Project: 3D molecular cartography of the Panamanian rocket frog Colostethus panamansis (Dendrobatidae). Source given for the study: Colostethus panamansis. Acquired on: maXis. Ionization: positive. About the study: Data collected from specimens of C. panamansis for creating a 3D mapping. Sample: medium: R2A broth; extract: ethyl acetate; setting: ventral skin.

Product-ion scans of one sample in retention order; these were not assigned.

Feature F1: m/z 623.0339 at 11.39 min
{"ms2": [[623.0312, 999], [540.0051, 712], [558.0134, 300], [477.9851, 297], [475.9907, 187], [455.9877, 176], [393.9683, 175], [415.9734, 121], [413.9752, 119], [541.0089, 104], [351.9618, 87], [337.1026, 83], [248.9783, 72], [365.1338, 68], [331.9572, 62], [391.9741, 55], [621.4136, 54], [289.9427, 53], [309.9465, 51], [290.9272, 49], [333.9464, 49], [292.9250, 45], [349.9632, 42], [371.9768, 40], [477.0032, 37], [329.9659, 36]]}

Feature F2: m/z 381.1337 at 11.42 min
{"ms2": [[379.1557, 999], [291.1669, 590], [336.2213, 518], [234.1151, 507], [236.1241, 445], [336.2537, 283], [279.1723, 254], [208.2146, 249], [321.2371, 249], [112.0731, 240], [321.2052, 234], [109.0999, 218], [136.0760, 214], [96.0859, 211], [165.0836, 211], [121.0961, 209], [180.1064, 207], [322.2342, 207], [254.1411, 205], [379.2307, 205], [141.0454, 200], [161.1339, 200], [319.2354, 200], [205.0409, 191], [279.1372, 185], [194.0790, 182], [308.7643, 182], [323.1407, 180]]}

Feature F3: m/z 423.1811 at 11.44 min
{"ms2": [[423.1790, 999], [301.1392, 377], [302.1418, 72], [243.0928, 17], [164.0763, 15], [163.0793, 13], [261.1086, 13], [365.1389, 12], [125.0620, 9], [98.9739, 9], [261.0822, 9], [177.1661, 9], [143.0891, 8], [421.2508, 8], [323.2721, 8], [335.2747, 8], [155.0789, 8], [408.3064, 8]]}

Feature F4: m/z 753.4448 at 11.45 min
{"ms2": [[753.4365, 999], [751.4086, 303], [693.4142, 250], [365.1335, 223], [633.3966, 182], [694.4145, 178], [751.4987, 92], [691.4094, 91], [634.4062, 90], [173.1332, 86], [631.3740, 84], [307.2209, 80], [411.8337, 80], [371.3275, 70], [574.3900, 70], [573.3665, 69], [453.3367, 64], [513.3513, 63], [692.4010, 61], [695.4062, 55], [337.1081, 55], [749.4875, 51], [330.6874, 51], [632.4000, 49], [466.2668, 46], [173.1035, 44], [397.1780, 42], [381.1290, 42]]}

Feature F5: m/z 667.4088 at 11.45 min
{"ms2": [[667.4020, 999], [607.3777, 656], [365.1324, 482], [547.3561, 310], [665.3834, 264], [605.3671, 207], [337.0969, 158], [608.3865, 127], [545.3536, 126], [606.3771, 126], [327.2509, 125], [487.3346, 114], [665.4628, 100], [366.1359, 90], [291.2650, 80], [548.3691, 71], [378.2335, 68], [156.1078, 63], [195.1030, 63], [353.2689, 62], [367.2900, 62], [427.2981, 60], [486.3387, 58], [147.1163, 56], [485.3089, 55], [488.3438, 55], [622.0165, 54], [173.0979, 53]]}

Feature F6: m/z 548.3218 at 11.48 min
{"ms2": [[548.3204, 999], [488.2990, 369], [376.1745, 341], [234.1472, 240], [216.1442, 231], [188.1472, 180], [436.1952, 180], [190.1609, 165], [207.1382, 155], [546.3531, 155], [270.1723, 144], [291.2319, 144], [489.3002, 119], [316.1486, 117], [546.4870, 113], [147.1183, 105], [219.1434, 101], [431.2743, 90], [294.1747, 88], [221.1168, 86], [191.1801, 83], [490.4121, 80], [247.2126, 78], [261.1386, 75], [252.1557, 73], [121.0984, 72], [545.3293, 71], [109.1067, 71]]}

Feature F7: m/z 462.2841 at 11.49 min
{"ms2": [[462.2849, 999], [181.1205, 474], [208.1343, 374], [402.2654, 245], [350.1565, 229], [226.1469, 187], [403.2676, 148], [299.0637, 143], [225.0427, 142], [290.1375, 133], [150.1313, 101], [182.1284, 74], [195.0685, 73], [209.1325, 71], [149.0591, 70], [227.0218, 67], [183.1258, 61], [163.1300, 61], [223.0568, 59], [170.0861, 58], [459.3293, 54], [163.1159, 53], [279.1565, 53], [174.0954, 46], [216.1026, 45], [223.0961, 44], [223.1356, 44], [153.0894, 44]]}

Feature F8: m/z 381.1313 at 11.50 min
{"ms2": [[381.1299, 999], [336.2307, 196], [291.1668, 131], [206.1245, 128], [234.1153, 85], [135.0458, 77], [98.0732, 75], [236.1412, 71], [95.0836, 68], [180.1014, 67], [191.0724, 65], [161.0613, 63], [133.1066, 62], [112.0760, 56], [123.0786, 55], [255.0715, 55], [123.0402, 54], [338.0979, 51], [121.0582, 50], [226.1651, 49], [138.0974, 49], [379.2603, 48], [235.1217, 47], [292.1730, 47], [195.0971, 45], [341.1951, 45], [111.0707, 45], [178.0892, 45]]}

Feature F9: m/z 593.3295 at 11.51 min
{"ms2": [[593.3301, 999], [247.2077, 403], [291.2310, 338], [133.0853, 198], [573.3987, 141], [533.2958, 132], [165.0901, 117], [591.3872, 97], [337.1070, 90], [473.2818, 83], [574.4031, 83], [121.0645, 82], [209.1181, 76], [147.0775, 72], [273.2196, 70], [292.2460, 65], [534.3060, 65], [365.1325, 56], [173.1264, 55], [310.3113, 54], [533.3369, 52], [447.2574, 51], [415.2872, 48], [403.2223, 46], [536.3180, 45], [135.0831, 44], [102.0862, 44], [248.2111, 44]]}

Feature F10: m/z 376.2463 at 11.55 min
{"ms2": [[376.2450, 999], [149.0600, 261], [264.1205, 164], [316.2284, 93], [136.1124, 80], [204.0981, 65], [105.0338, 63], [182.1172, 47], [150.0648, 46], [317.2233, 32], [169.0883, 31], [317.1956, 30], [155.1111, 29], [164.1119, 24], [334.2216, 24], [341.2182, 24], [113.0663, 22], [297.2508, 21], [170.1633, 21], [95.0855, 20], [202.1400, 19], [209.1890, 19], [133.0997, 18], [139.0720, 17], [157.1001, 17], [137.1184, 16], [200.1267, 16], [318.2316, 16]]}

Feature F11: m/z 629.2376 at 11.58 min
{"ms2": [[629.2357, 999], [261.1099, 378], [409.1256, 255], [507.2002, 144], [262.1129, 60], [410.1291, 56], [508.2047, 44], [163.0741, 21], [337.1054, 20], [411.1296, 17], [288.0912, 15], [189.0136, 15], [287.0883, 12], [242.1499, 12], [153.0962, 10], [380.2039, 9], [164.0784, 9]]}

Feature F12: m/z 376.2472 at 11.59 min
{"ms2": [[149.0610, 999], [376.2527, 995], [105.0351, 403], [341.2064, 173], [95.0857, 169], [316.2246, 145], [150.0631, 131], [319.2297, 121], [99.0830, 109], [249.1124, 82], [219.1369, 81], [238.2215, 81], [317.2201, 81], [99.0447, 78], [149.0200, 71], [179.0948, 71], [280.2316, 70], [360.2764, 69], [318.1447, 63], [136.1023, 62], [179.1797, 61], [212.1150, 61], [239.2404, 61]]}

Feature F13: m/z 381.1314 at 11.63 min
{"ms2": [[381.1332, 999], [291.1631, 117], [336.2250, 114], [265.1610, 60], [279.1684, 58], [161.1352, 45], [225.1625, 43], [112.0695, 36], [292.1339, 33], [147.1192, 32], [336.1879, 32], [217.0943, 32], [215.1810, 31], [137.1012, 31], [379.2473, 30], [236.1133, 29], [282.2256, 29], [247.0228, 28], [105.0345, 28], [341.1931, 27], [263.1414, 27], [223.0992, 26], [260.0889, 25], [321.1748, 25], [149.0673, 24], [126.0969, 24], [236.1589, 24], [153.9775, 23]]}

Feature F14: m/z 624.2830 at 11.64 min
{"ms2": [[622.0286, 999], [540.0038, 173], [163.0743, 106], [477.9853, 56], [558.0117, 48], [455.9871, 34], [393.9734, 34], [475.9970, 33], [105.0342, 27], [331.9504, 26], [337.1009, 25], [289.9459, 23], [413.9694, 23]]}

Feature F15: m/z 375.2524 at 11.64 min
{"ms2": [[375.2520, 999], [149.0607, 615], [137.1292, 116], [289.1425, 101], [105.0355, 81], [153.1410, 81], [373.2102, 75], [341.2078, 73], [341.1695, 69], [238.1558, 66], [357.2953, 66], [106.0383, 64], [355.2978, 64], [270.9404, 62], [124.1243, 61], [129.0743, 61], [103.0528, 61], [161.1333, 60], [107.0880, 58], [235.1917, 54], [301.0499, 54], [347.2899, 54], [144.0880, 53], [185.1001, 52], [277.2798, 50], [211.1643, 49], [167.0494, 48], [254.1306, 48]]}

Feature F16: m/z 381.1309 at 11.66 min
{"ms2": [[381.1316, 999], [336.2278, 235], [291.1683, 227], [234.1122, 154], [206.1180, 133], [178.1239, 76], [279.1713, 62], [338.3448, 60], [95.0896, 57], [235.1432, 55], [165.1273, 52], [322.2161, 51], [126.0913, 50], [178.1550, 50], [125.0658, 49], [261.2174, 47], [135.1181, 45], [292.1677, 45], [206.0815, 43], [256.2181, 43], [196.1278, 42], [323.1429, 40], [107.0884, 39], [195.1286, 38], [165.0771, 37], [326.2204, 37], [236.1328, 37], [144.0812, 35]]}

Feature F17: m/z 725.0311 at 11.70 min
{"ms2": [[173.1541, 999], [231.1962, 501], [115.1114, 443], [723.4573, 256], [722.4688, 236], [289.2346, 206], [185.1371, 190], [725.0315, 160], [723.3834, 153], [133.0857, 144], [173.1306, 135], [117.0913, 129], [175.1315, 126], [232.1922, 120], [365.1362, 115], [214.1549, 114], [145.1245, 96], [337.0997, 96], [721.4553, 94], [722.4216, 90], [605.3691, 85], [427.3030, 84], [487.3319, 84], [233.1719, 84], [545.3719, 83], [722.3553, 83], [289.2654, 81], [379.2434, 81]]}

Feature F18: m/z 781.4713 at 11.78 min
{"ms2": [[781.4723, 999], [779.4568, 308], [721.4480, 243], [719.4326, 150], [601.4153, 121], [661.4200, 111], [662.4272, 86], [720.4329, 84], [554.0102, 71], [659.4149, 62], [495.2970, 55], [722.4648, 51], [541.4053, 43], [663.4450, 42], [718.4279, 40], [167.0686, 39], [177.1162, 36], [660.4197, 36], [123.0396, 36], [599.4281, 34], [661.4676, 34], [251.1678, 33], [166.0867, 33], [541.3524, 33], [149.1300, 33], [777.5270, 33], [103.0759, 32], [602.4130, 32]]}

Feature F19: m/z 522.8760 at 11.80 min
{"ms2": [[521.3428, 999], [233.0779, 350], [175.1331, 248], [293.2112, 230], [505.3332, 213], [389.2522, 198], [447.2864, 198], [117.0916, 181], [463.3307, 165], [461.3329, 160], [401.3103, 146], [403.2755, 134], [520.3303, 121], [347.2113, 118], [108.0842, 116], [279.2330, 107], [157.1230, 104], [430.2908, 103], [133.0868, 95], [464.3470, 92], [309.2230, 88], [237.1100, 87], [267.1192, 84], [462.2914, 83], [445.2694, 81], [115.0739, 79], [234.0833, 78], [403.3093, 78]]}

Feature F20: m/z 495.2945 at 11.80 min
{"ms2": [[495.2922, 999], [435.2706, 336], [185.0828, 304], [435.3024, 226], [139.0754, 200], [493.3021, 164], [375.2878, 107], [149.0591, 104], [379.2100, 103], [436.2708, 95], [436.3183, 92], [373.2711, 85], [121.0634, 83], [447.3588, 83], [187.1281, 80], [378.2107, 78], [493.3963, 78], [227.0198, 77], [175.0726, 70], [167.0696, 63], [435.1996, 63], [267.1177, 62], [492.3032, 61], [184.0723, 61], [438.3587, 61], [362.2404, 59], [291.1145, 58], [276.2697, 56]]}

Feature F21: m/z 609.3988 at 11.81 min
{"ms2": [[609.3973, 999], [549.3749, 507], [607.3849, 503], [489.3561, 314], [547.3574, 195], [550.3794, 172], [487.3390, 167], [548.3647, 154], [490.3623, 120], [429.3416, 109], [606.4211, 109], [606.9087, 74], [283.2571, 74], [607.4700, 72], [195.0963, 66], [189.1652, 64], [163.0775, 63], [327.2332, 62], [488.3446, 61], [163.1478, 59], [430.3382, 59], [310.3073, 57], [293.1346, 54], [305.2479, 49], [459.2131, 49], [307.2221, 48], [295.1378, 47], [181.0491, 46]]}

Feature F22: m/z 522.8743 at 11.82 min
{"ms2": [[521.3450, 999], [389.2453, 493], [461.3227, 433], [175.1329, 408], [447.2924, 381], [233.0794, 378], [117.0914, 345], [463.3375, 336], [331.2055, 290], [505.3289, 243], [313.1984, 242], [233.1732, 212], [401.3030, 203], [371.2430, 201], [464.3004, 187], [448.2974, 148], [445.2795, 146], [429.2816, 142], [151.1102, 133], [390.2521, 130], [463.2966, 130], [294.2099, 128], [403.3077, 119], [509.4281, 119], [503.3173, 110], [387.2345, 109], [462.3248, 104], [95.0915, 103]]}

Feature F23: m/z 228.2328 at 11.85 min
{"ms2": [[228.2321, 999], [116.1067, 110], [123.0785, 30], [102.0952, 30], [189.1263, 23], [200.1184, 22], [119.8599, 21], [112.0749, 20], [100.0786, 19], [148.0891, 19], [121.1005, 17], [99.0483, 16], [98.0988, 15], [146.0926, 15], [144.1405, 15], [145.0903, 15], [149.0669, 12], [196.0917, 12]]}

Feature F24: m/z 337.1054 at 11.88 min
{"ms2": [[337.1057, 999], [247.0093, 113], [150.0891, 88], [335.3405, 76], [223.0930, 66], [205.0827, 62], [125.1065, 62], [299.1160, 55], [95.0893, 54], [193.0837, 49], [335.2313, 49], [304.1261, 49], [308.1410, 48], [147.1128, 47], [229.0030, 47]]}

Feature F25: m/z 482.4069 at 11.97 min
{"ms2": [[225.0424, 999], [283.1740, 695], [236.1313, 655], [254.1367, 603], [133.0906, 575], [177.1148, 526], [180.1387, 498], [190.1224, 391], [277.1357, 379], [165.1280, 365], [239.1477, 322], [281.0489, 320], [177.1614, 275], [225.1203, 265], [181.1217, 259], [233.1530, 249], [227.0317, 241], [209.1155, 235], [215.1013, 235], [275.1532, 235], [255.1502, 224], [480.2697, 222], [416.1898, 218], [421.2770, 212], [163.1310, 210], [242.1955, 206], [377.2992, 200], [123.1161, 198]]}

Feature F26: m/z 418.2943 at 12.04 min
{"ms2": [[418.2927, 999], [381.2864, 150], [306.1684, 132], [358.2094, 74], [415.2690, 63], [336.2274, 60], [171.1419, 53], [137.1174, 41], [121.1017, 40], [137.0553, 38], [155.0719, 37], [127.0760, 36], [109.0647, 36], [382.2825, 36], [191.1809, 33], [225.1417, 32], [337.2385, 31], [359.2546, 29], [215.0677, 29], [416.2756, 29], [402.3338, 28], [361.2156, 27], [169.0873, 26], [257.1414, 26], [291.1718, 26], [95.0855, 26], [183.1084, 26], [248.1118, 25]]}

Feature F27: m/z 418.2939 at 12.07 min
{"ms2": [[418.2944, 999], [381.2893, 142], [306.1679, 128], [416.2741, 72], [336.2259, 62], [141.0866, 46], [382.2899, 43], [109.0633, 41], [183.0599, 37], [234.1175, 32], [155.0732, 31], [108.0932, 28], [166.0967, 27], [137.0523, 25], [177.1627, 25], [113.0612, 25], [184.1258, 24], [337.2261, 23], [401.0511, 22], [148.1182, 22], [196.0967, 22], [307.1711, 22], [123.0807, 22], [190.0374, 21], [359.2174, 21], [103.9829, 21], [383.2935, 21], [152.0865, 20]]}

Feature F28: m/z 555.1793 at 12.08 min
{"ms2": [[355.0715, 999], [299.0619, 923], [223.0633, 915], [225.0432, 888], [285.0082, 570], [356.0700, 380], [357.0671, 292], [300.0612, 228], [224.0650, 196], [286.0111, 177], [266.9980, 169], [303.0186, 166], [226.0406, 145], [447.2894, 145], [301.0593, 141], [281.0524, 122], [268.9774, 120], [371.1040, 113], [389.2510, 96], [207.0334, 92], [167.0541, 90], [359.0263, 89], [505.3310, 88], [227.0248, 80], [287.0096, 80], [373.0833, 68], [372.1052, 67], [282.0488, 64]]}

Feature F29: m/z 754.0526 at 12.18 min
{"ms2": [[173.1536, 999], [751.4916, 682], [231.1951, 495], [115.1115, 420], [752.5009, 409], [233.1741, 346], [175.1332, 209], [117.0894, 172], [214.1549, 149], [185.1376, 129], [289.2331, 128], [692.4749, 117], [232.1962, 115], [347.2757, 112], [487.3236, 109], [307.2545, 106], [388.2867, 104], [691.4839, 98], [234.1771, 92], [754.0529, 90], [272.1992, 85], [243.1785, 82], [371.2367, 77], [174.1544, 75], [485.3478, 72], [750.5039, 69], [429.2856, 68], [269.7234, 64]]}

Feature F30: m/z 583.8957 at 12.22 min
{"ms2": [[583.8928, 999], [447.2921, 196], [505.3368, 135], [389.2488, 123], [409.2680, 92], [581.3574, 86], [582.3665, 68], [521.3949, 66], [563.3711, 65], [581.4158, 64], [117.0937, 55], [215.1450, 46], [223.1435, 45], [325.2127, 45], [331.2074, 43], [522.3887, 42], [175.1287, 41], [581.2731, 39], [506.3368, 34], [367.2225, 33], [390.2471, 31], [329.1922, 31], [521.3406, 29], [273.1565, 28], [332.2104, 27], [149.0609, 27], [421.2559, 27], [371.2344, 26]]}
